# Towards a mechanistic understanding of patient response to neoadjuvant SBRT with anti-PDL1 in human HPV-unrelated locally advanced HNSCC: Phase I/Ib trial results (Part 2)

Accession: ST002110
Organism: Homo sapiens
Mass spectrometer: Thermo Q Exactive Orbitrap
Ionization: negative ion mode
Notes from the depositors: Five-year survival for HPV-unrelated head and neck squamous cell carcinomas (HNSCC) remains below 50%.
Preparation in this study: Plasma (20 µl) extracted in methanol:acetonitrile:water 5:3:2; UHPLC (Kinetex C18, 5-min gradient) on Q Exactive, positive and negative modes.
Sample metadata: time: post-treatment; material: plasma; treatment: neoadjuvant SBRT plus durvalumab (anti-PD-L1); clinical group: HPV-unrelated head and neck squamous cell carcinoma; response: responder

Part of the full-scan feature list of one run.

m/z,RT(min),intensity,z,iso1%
214.060,2.43,3.7e4,-,-
276.100,2.45,2.8e4,-,-
124.027,2.45,2.4e4,-,-
131.023,2.46,3.0e4,-,-
157.027,2.46,2.6e4,-,-
191.093,2.47,3.2e4,-,-
377.300,2.47,2.7e4,-,-
72.992,2.47,2.6e4,-,-
129.044,2.47,2.3e4,-,-
268.059,2.48,2.6e4,-,-
265.095,2.48,2.2e4,-,-
291.111,2.49,2.8e4,-,-
150.041,2.49,2.4e4,-,-
170.071,2.49,2.3e4,-,-
112.014,2.49,2.2e4,-,-
214.092,2.49,2.1e4,-,-
298.807,2.49,2.6e4,-,-
857.518,2.51,4.9e4,-,-
128.011,2.52,1.5e5,-,-
147.006,2.52,3.3e4,-,-
157.027,2.52,2.7e4,-,-
208.050,2.52,2.4e4,-,-
178.049,2.52,2.1e4,-,-
232.037,2.52,2.0e4,-,-
172.070,2.53,3.8e4,-,-
367.261,2.53,2.2e4,-,-
188.045,2.53,2.2e4,-,-
92.013,2.53,2.6e4,-,-
124.026,2.54,2.4e4,-,-
213.041,2.54,2.3e4,-,-
149.054,2.54,1.8e4,-,-
443.242,2.54,2.6e4,-,-
128.011,2.56,1.3e5,-,-
181.035,2.57,3.0e4,-,-
136.890,2.57,2.7e4,-,-
100.022,2.57,2.5e4,-,-
114.029,2.57,1.8e4,-,-
187.098,2.58,2.5e4,-,-
185.010,2.58,2.3e4,-,-
129.044,2.58,2.2e4,-,-
195.054,2.58,1.9e4,-,-
254.043,2.59,1.9e4,-,-
181.039,2.60,1.6e4,-,-
154.027,2.60,7.3e4,-,-
215.104,2.61,3.2e4,-,-
228.100,2.61,2.4e4,-,-
747.566,2.62,5.3e4,-,-
377.289,2.62,2.6e4,-,-
214.092,2.62,2.3e4,-,-
187.098,2.63,2.4e4,-,-
226.109,2.63,2.3e4,-,-
203.093,2.63,2.3e4,-,-
217.084,2.63,2.0e4,-,-
154.027,2.63,1.1e5,-,-
255.063,2.63,2.7e4,-,-
261.064,2.63,2.5e4,-,-
211.049,2.63,2.5e4,-,-
147.019,2.63,2.4e4,-,-
214.048,2.63,2.3e4,-,-
188.033,2.63,2.2e4,-,-
186.030,2.63,2.1e4,-,-
136.998,2.63,2.1e4,-,-
199.044,2.63,2.0e4,-,-
178.049,2.63,2.0e4,-,-
201.065,2.63,1.8e4,-,-
104.000,2.63,1.7e4,-,-
830.592,2.64,7.1e4,-,-
826.561,2.64,3.7e4,-,-
377.300,2.64,3.7e4,-,-
520.393,2.64,3.2e4,-,-
112.984,2.64,3.1e4,-,-
166.061,2.64,2.8e4,-,-
367.261,2.64,2.7e4,-,-
748.569,2.64,2.7e4,-,-
164.028,2.64,2.4e4,-,-
212.076,2.64,2.4e4,-,-
86.023,2.64,2.3e4,-,-
278.079,2.64,2.2e4,-,-
215.057,2.64,1.8e4,-,-
214.055,2.64,1.8e4,-,-
211.062,2.64,1.8e4,-,-
253.120,2.65,2.3e4,-,-
169.034,2.65,2.1e4,-,-
150.041,2.65,1.9e4,-,-
198.029,2.67,2.4e4,-,-
96.031,2.68,2.6e4,-,-
329.248,2.69,8.9e4,-,-
92.013,2.69,1.7e4,-,-
110.043,2.70,1.9e4,-,-
128.011,2.71,1.1e5,-,-
349.205,2.71,3.7e4,-,-
182.034,2.71,1.9e4,-,-
214.048,2.71,1.8e4,-,-
235.037,2.71,1.6e4,-,-
154.027,2.71,8.7e4,-,-
583.512,2.71,8.5e4,-,-
299.223,2.71,6.2e4,-,-
133.003,2.71,2.0e4,-,-
188.033,2.71,1.5e4,-,-
127.016,2.73,1.6e4,-,-
136.033,2.73,1.4e4,-,-
804.575,2.73,8.5e4,-,-
377.289,2.73,2.6e4,-,-
226.109,2.73,1.8e4,-,-
189.065,2.73,1.6e4,-,-
84.020,2.73,1.5e4,-,-
136.890,2.75,6.1e4,-,-
805.579,2.75,3.6e4,-,-
854.590,2.75,2.6e4,-,-
792.531,2.75,2.5e4,-,-
135.893,2.75,1.8e4,-,-
134.893,2.76,1.8e5,-,-
829.579,2.76,2.1e4,-,-
609.528,2.77,8.9e4,1,42
154.027,2.77,5.4e4,-,-
298.807,2.77,2.8e4,-,-
241.120,2.77,2.1e4,-,-
253.120,2.77,1.9e4,-,-
143.024,2.77,1.8e4,-,-
103.013,2.78,2.7e4,-,-
157.026,2.79,1.7e4,-,-
140.985,2.79,1.6e4,-,-
235.037,2.79,1.6e4,-,-
185.010,2.80,1.8e4,-,-
91.005,2.80,1.8e4,-,-
140.012,2.80,1.6e4,-,-
114.008,2.81,7.9e4,-,-
154.027,2.81,6.6e4,-,-
203.044,2.81,1.6e4,-,-
885.549,2.83,1.5e5,1,49
802.560,2.83,1.4e5,1,51
828.576,2.83,4.3e4,-,-
154.027,2.84,8.1e4,-,-
831.595,2.84,3.5e4,-,-
298.807,2.84,2.0e4,-,-
253.120,2.84,1.7e4,-,-
114.008,2.85,8.4e4,-,-
181.035,2.85,2.8e4,-,-
124.027,2.85,2.4e4,-,-
122.071,2.85,2.3e4,-,-
92.032,2.85,2.2e4,-,-
257.116,2.85,2.1e4,-,-
826.559,2.85,2.0e4,-,-
128.011,2.87,1.7e5,-,-
154.027,2.87,1.1e5,-,-
241.217,2.87,6.0e4,-,-
169.034,2.87,2.6e4,-,-
186.005,2.87,2.3e4,-,-
193.035,2.88,2.4e4,-,-
174.005,2.89,3.4e4,-,-
261.064,2.89,2.9e4,-,-
249.064,2.89,2.9e4,-,-
232.037,2.89,2.9e4,-,-
175.036,2.89,2.8e4,-,-
249.053,2.89,2.5e4,-,-
129.045,2.89,2.2e4,-,-
198.065,2.89,2.1e4,-,-
247.048,2.90,2.1e4,-,-
145.022,2.90,2.7e4,-,-
214.048,2.90,2.7e4,-,-
255.063,2.90,2.6e4,-,-
200.045,2.90,2.5e4,-,-
150.041,2.90,2.4e4,-,-
267.233,2.91,1.1e5,-,-
255.100,2.91,3.8e4,-,-
854.591,2.91,3.6e4,-,-
214.109,2.91,3.3e4,-,-
164.029,2.91,2.3e4,-,-
235.037,2.93,2.7e4,-,-
137.993,2.93,2.2e4,-,-
215.057,2.93,2.1e4,-,-
128.011,2.94,1.7e5,-,-
172.033,2.94,2.2e4,-,-
154.027,2.95,1.0e5,-,-
228.100,2.95,3.0e4,-,-
203.093,2.95,2.8e4,-,-
291.111,2.95,2.8e4,-,-
305.127,2.95,2.7e4,-,-
241.120,2.95,2.6e4,-,-
247.073,2.95,2.2e4,-,-
211.062,2.95,2.4e4,-,-
520.393,2.96,2.6e4,-,-
128.011,2.97,1.7e5,-,-
331.264,2.97,9.1e4,-,-
214.060,2.97,3.2e4,-,-
150.049,2.97,3.0e4,-,-
189.065,2.97,2.7e4,-,-
214.056,2.97,2.7e4,-,-
235.037,2.98,2.4e4,-,-
126.008,2.98,2.4e4,-,-
147.019,2.99,2.7e4,-,-
147.049,2.99,2.4e4,-,-
114.018,3.00,2.8e4,-,-
255.100,3.00,2.5e4,-,-
157.027,3.01,3.3e4,-,-
96.031,3.01,3.0e4,-,-
108.032,3.01,2.2e4,-,-
124.026,3.01,3.5e4,-,-
278.079,3.01,2.8e4,-,-
241.120,3.01,2.8e4,-,-
